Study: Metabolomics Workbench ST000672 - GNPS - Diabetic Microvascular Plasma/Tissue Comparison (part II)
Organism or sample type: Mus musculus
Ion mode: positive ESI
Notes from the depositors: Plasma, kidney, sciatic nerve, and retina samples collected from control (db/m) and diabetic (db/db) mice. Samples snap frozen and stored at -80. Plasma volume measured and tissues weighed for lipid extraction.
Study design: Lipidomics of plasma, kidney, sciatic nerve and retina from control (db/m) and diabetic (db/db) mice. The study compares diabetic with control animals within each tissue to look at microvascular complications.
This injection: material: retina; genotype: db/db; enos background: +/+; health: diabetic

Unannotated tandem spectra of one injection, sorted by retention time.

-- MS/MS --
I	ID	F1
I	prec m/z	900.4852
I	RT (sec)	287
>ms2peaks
184.0699 / 32
503.1729 / 43
503.2031 / 54
505.2143 / 34
623.5040 / 999
695.4926 / 44
697.5195 / 143
717.4908 / 116
782.3183 / 56
813.4496 / 68
831.4174 / 55
833.4427 / 41
841.4832 / 128
882.5567 / 57
883.5128 / 196
883.5637 / 47

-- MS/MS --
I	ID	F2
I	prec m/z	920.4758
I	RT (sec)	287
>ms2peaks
503.1867 / 59
505.2013 / 622
833.4454 / 292
920.4730 / 999

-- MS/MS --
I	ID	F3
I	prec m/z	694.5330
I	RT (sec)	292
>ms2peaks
503.4559 / 337
579.5349 / 999
694.5349 / 249

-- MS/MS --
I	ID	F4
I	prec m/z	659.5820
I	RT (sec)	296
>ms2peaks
59.0679 / 6
102.1278 / 108
269.1291 / 16
558.4578 / 8
559.4689 / 15
560.4653 / 16
659.5815 / 999

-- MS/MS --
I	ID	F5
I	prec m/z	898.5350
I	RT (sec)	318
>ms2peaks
693.4902 / 11
715.4688 / 148
839.4589 / 124
898.5355 / 999

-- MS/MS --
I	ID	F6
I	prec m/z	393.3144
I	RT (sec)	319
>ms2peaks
57.0719 / 36
71.0879 / 57
121.0274 / 48
149.0238 / 965
150.0269 / 999
151.0291 / 536
167.0372 / 128
168.0410 / 92
169.0381 / 38
263.1504 / 32
280.1615 / 117
281.1645 / 68
376.2561 / 110

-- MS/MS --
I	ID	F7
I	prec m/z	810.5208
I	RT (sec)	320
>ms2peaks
339.2879 / 31
385.2742 / 55
625.5200 / 387
669.4875 / 742
810.5114 / 999

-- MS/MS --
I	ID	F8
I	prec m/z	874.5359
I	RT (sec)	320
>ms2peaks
669.4824 / 8
691.4700 / 190
815.4571 / 153
874.5363 / 999

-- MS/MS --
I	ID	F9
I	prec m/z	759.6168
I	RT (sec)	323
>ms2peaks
184.0721 / 342
618.4535 / 106
700.4571 / 31
701.5592 / 999
716.4225 / 42
759.6205 / 208

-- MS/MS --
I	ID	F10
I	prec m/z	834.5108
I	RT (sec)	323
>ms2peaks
184.0735 / 31
649.5175 / 579
693.4837 / 378
791.4494 / 28
834.5134 / 999

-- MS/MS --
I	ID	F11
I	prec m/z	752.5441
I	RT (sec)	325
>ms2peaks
623.5026 / 999
735.4965 / 101
752.5343 / 760

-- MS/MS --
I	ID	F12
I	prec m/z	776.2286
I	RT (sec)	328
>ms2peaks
149.0476 / 14
184.0743 / 34
207.0309 / 19
223.0634 / 40
266.9964 / 66
281.0525 / 163
297.0879 / 36
339.9385 / 13
341.0197 / 120
355.0692 / 360
371.0997 / 339
389.1133 / 14
415.0291 / 39
429.0878 / 156
445.1197 / 185
503.1077 / 95
503.1363 / 19
519.1286 / 42
591.5568 / 17
593.4531 / 29
617.1797 / 28
717.4436 / 70
723.5219 / 21
741.1895 / 156
776.2311 / 999

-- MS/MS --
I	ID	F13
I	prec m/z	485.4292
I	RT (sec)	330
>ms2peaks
59.0636 / 296
88.1134 / 25
452.3839 / 28
467.3514 / 22
485.4301 / 999

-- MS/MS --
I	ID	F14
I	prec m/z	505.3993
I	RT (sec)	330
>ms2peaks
59.0635 / 408
81.0706 / 19
114.0860 / 45
115.0853 / 30
115.0923 / 15
123.1201 / 16
366.3651 / 41
432.3756 / 253
432.4106 / 44
432.4242 / 30
446.2717 / 60
447.3831 / 15
505.4003 / 999

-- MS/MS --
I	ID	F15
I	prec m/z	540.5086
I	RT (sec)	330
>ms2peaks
59.0625 / 150
88.1096 / 94
88.1147 / 104
327.1886 / 161
327.2115 / 201
367.1909 / 170
413.2813 / 90
487.2318 / 196
505.4263 / 150
509.2506 / 50
523.4033 / 152
540.5030 / 999

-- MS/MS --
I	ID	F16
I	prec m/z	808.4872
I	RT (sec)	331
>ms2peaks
120.9645 / 6
164.0070 / 16
184.0724 / 22
185.0756 / 7
341.2988 / 7
487.2256 / 5
623.4960 / 72
645.4818 / 7
645.5084 / 5
649.5091 / 6
649.5505 / 7
667.4680 / 153
685.4670 / 11
723.5319 / 20
765.4421 / 71
765.4731 / 26
790.5439 / 27
805.9332 / 7
808.4907 / 999

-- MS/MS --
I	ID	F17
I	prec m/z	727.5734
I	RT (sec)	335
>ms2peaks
124.9989 / 11
146.9799 / 9
184.0733 / 258
519.4913 / 13
544.4394 / 28
544.4596 / 17
602.1212 / 28
668.4237 / 46
709.5416 / 11
727.5680 / 999

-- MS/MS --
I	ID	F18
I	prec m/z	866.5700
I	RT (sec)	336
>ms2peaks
184.0729 / 168
677.5446 / 32
677.5663 / 16
695.4962 / 220
696.5070 / 169
697.4972 / 26
697.5267 / 29
779.5523 / 16
836.5206 / 385
837.5233 / 317
866.5637 / 999

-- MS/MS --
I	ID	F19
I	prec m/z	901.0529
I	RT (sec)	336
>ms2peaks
695.5051 / 40
717.4824 / 999
718.4874 / 177
841.4739 / 664
842.4820 / 146
901.0446 / 94

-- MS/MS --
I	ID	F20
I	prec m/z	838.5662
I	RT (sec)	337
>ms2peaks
695.5048 / 102
696.5084 / 195
697.5095 / 999

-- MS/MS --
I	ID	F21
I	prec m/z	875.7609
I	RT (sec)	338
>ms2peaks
125.0037 / 46
184.0746 / 632
503.1884 / 652
504.1905 / 609
690.6410 / 325
734.4518 / 224
832.4610 / 372
854.5331 / 30
854.5688 / 999
855.5564 / 45
855.5809 / 610
856.5760 / 241

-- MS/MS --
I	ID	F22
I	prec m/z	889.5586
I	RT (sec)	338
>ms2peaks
184.0736 / 103
704.5634 / 38
717.4843 / 115
841.4800 / 114
878.5679 / 999
879.5758 / 82
880.5775 / 135
881.5877 / 101
882.5818 / 72
889.5587 / 179

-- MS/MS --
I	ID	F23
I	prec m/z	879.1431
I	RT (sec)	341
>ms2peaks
124.9998 / 57
184.0728 / 999
185.0756 / 90
875.7615 / 34
876.7615 / 46

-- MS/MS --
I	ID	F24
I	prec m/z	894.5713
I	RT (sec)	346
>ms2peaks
184.0700 / 25
651.5483 / 19
695.5002 / 458
747.4835 / 19
834.5501 / 22
835.4459 / 25
836.5211 / 494
891.7366 / 20
894.5772 / 999

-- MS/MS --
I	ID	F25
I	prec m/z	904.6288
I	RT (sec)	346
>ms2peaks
341.3055 / 60
627.5340 / 999
887.5632 / 164

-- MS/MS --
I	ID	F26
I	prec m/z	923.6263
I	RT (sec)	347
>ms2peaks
532.4809 / 54
532.5019 / 31
533.5021 / 481
651.5386 / 238
695.5008 / 617
696.5063 / 36
836.5259 / 999
865.5507 / 43
923.6390 / 821

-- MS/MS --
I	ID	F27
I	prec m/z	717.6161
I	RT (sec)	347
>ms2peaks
184.0734 / 999
699.5796 / 247

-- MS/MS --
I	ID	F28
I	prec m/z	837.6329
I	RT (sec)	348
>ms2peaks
651.5327 / 209
652.5351 / 999
695.5019 / 48
696.5040 / 538

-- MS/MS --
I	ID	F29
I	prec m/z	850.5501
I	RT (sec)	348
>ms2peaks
184.0734 / 31
343.1902 / 19
459.2174 / 13
479.1867 / 14
651.5322 / 329
652.5362 / 13
695.5024 / 320
763.4526 / 147
792.5460 / 46
804.5389 / 10
850.5527 / 999

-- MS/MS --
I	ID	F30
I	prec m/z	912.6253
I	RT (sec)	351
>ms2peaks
184.0722 / 44
727.5637 / 999
813.5438 / 30
854.5691 / 474
869.3640 / 31

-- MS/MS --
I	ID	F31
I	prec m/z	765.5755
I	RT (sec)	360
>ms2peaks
337.2744 / 31
623.5016 / 102
624.5057 / 999
707.5406 / 35

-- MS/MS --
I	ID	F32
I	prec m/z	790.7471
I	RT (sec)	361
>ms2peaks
184.0735 / 95
369.3522 / 338
404.3891 / 116
605.5467 / 198
647.5018 / 48
648.5091 / 84
649.5140 / 999
703.5734 / 38
731.4621 / 33
732.5481 / 196

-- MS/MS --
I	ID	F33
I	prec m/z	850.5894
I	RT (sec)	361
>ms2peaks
184.0738 / 63
651.5343 / 104
665.5488 / 376
695.5003 / 13
763.4581 / 56
832.5813 / 31
850.5807 / 999

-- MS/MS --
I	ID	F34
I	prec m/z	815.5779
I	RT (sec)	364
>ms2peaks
630.5538 / 79
673.5193 / 129
674.5217 / 999

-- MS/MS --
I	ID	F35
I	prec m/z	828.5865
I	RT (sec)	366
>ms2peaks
146.9815 / 37
623.5005 / 108
645.4834 / 970
769.4756 / 999
825.9030 / 35

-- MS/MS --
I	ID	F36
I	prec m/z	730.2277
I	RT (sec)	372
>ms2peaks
125.0002 / 30
184.0728 / 999
185.0768 / 134
712.5876 / 37

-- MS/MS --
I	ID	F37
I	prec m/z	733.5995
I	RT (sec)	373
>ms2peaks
125.0000 / 60
184.0729 / 999
185.0757 / 318
731.2145 / 69

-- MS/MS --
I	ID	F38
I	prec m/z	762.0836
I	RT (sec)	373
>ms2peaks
124.9944 / 184
125.0050 / 138
184.0720 / 999
185.0732 / 154
185.0841 / 140
186.0777 / 150
577.5161 / 247
621.4730 / 205
623.5108 / 77
623.5349 / 154
733.5496 / 390

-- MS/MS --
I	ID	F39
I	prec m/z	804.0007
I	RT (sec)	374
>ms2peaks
184.0736 / 462
185.0786 / 44
367.1913 / 146
368.2053 / 49
413.2576 / 46
478.3353 / 31
599.5142 / 82
621.4730 / 48
621.5026 / 128
623.4832 / 68
623.5150 / 80
662.5005 / 54
662.5210 / 124
745.4739 / 267
750.4908 / 53
758.5793 / 53
759.4343 / 93
759.4616 / 66
760.4280 / 102
782.5059 / 40
782.5652 / 837
783.5701 / 999
784.5667 / 269
784.5958 / 76
804.0034 / 45

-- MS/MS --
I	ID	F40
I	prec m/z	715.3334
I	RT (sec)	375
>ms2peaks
184.0723 / 861
314.2809 / 54
574.4963 / 398
600.4905 / 999
600.5330 / 777
698.4661 / 240

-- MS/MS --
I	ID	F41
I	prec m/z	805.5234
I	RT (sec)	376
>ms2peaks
146.9809 / 49
184.0718 / 320
464.2654 / 99
621.4854 / 158
622.4893 / 989
624.5191 / 50
651.5353 / 72
718.5992 / 170
745.4783 / 161
746.4790 / 999
769.4867 / 49
782.5630 / 359
802.9931 / 64

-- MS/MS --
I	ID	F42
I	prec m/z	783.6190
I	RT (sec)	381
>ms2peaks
124.9999 / 83
184.0731 / 999
185.0756 / 387
781.0713 / 122

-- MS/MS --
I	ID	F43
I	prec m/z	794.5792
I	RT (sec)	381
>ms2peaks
184.0730 / 51
605.5539 / 325
625.5154 / 40
649.5188 / 93
650.5289 / 46
651.5244 / 327
652.5319 / 228
653.5356 / 999
777.4846 / 34
782.5663 / 52

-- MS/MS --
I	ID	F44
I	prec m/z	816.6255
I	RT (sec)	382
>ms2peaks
184.0737 / 137
631.5642 / 53
675.5343 / 672
758.5707 / 999

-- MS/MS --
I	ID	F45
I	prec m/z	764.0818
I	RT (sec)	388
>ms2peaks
184.0720 / 34
579.5334 / 158
623.5024 / 999

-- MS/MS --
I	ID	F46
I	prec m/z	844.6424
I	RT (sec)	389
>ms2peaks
184.0725 / 161
659.5958 / 38
675.5380 / 110
702.5487 / 46
703.5543 / 458
785.4372 / 55
785.4711 / 66
785.5935 / 160
786.5886 / 999

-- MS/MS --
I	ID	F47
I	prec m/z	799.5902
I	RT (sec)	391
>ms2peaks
149.0229 / 140
150.0268 / 59
167.0307 / 29
184.0739 / 225
185.0817 / 30
279.1552 / 61
362.2837 / 14
391.2831 / 433
392.2863 / 462
409.3224 / 25
544.3404 / 70
545.3453 / 92
547.5315 / 23
614.5371 / 24
739.5106 / 20
740.4527 / 40
741.5732 / 20
747.5870 / 27
756.5106 / 20
759.5630 / 27
760.5941 / 27
790.6097 / 21
799.5930 / 999

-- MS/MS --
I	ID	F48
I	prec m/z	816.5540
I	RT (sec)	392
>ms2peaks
184.0737 / 56
675.5349 / 999
758.5693 / 372
816.5558 / 919

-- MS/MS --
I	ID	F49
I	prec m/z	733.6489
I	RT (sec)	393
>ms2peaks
125.0001 / 35
184.0732 / 999
185.0763 / 403
186.0777 / 163
715.6018 / 68
731.2703 / 37

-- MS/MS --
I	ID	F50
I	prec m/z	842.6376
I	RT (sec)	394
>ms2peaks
184.0727 / 112
657.5776 / 44
701.5494 / 210
784.5841 / 999
842.6321 / 204

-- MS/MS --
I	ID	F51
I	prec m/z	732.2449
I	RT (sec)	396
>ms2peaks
124.9995 / 37
184.0731 / 999
185.0759 / 152
714.6002 / 46
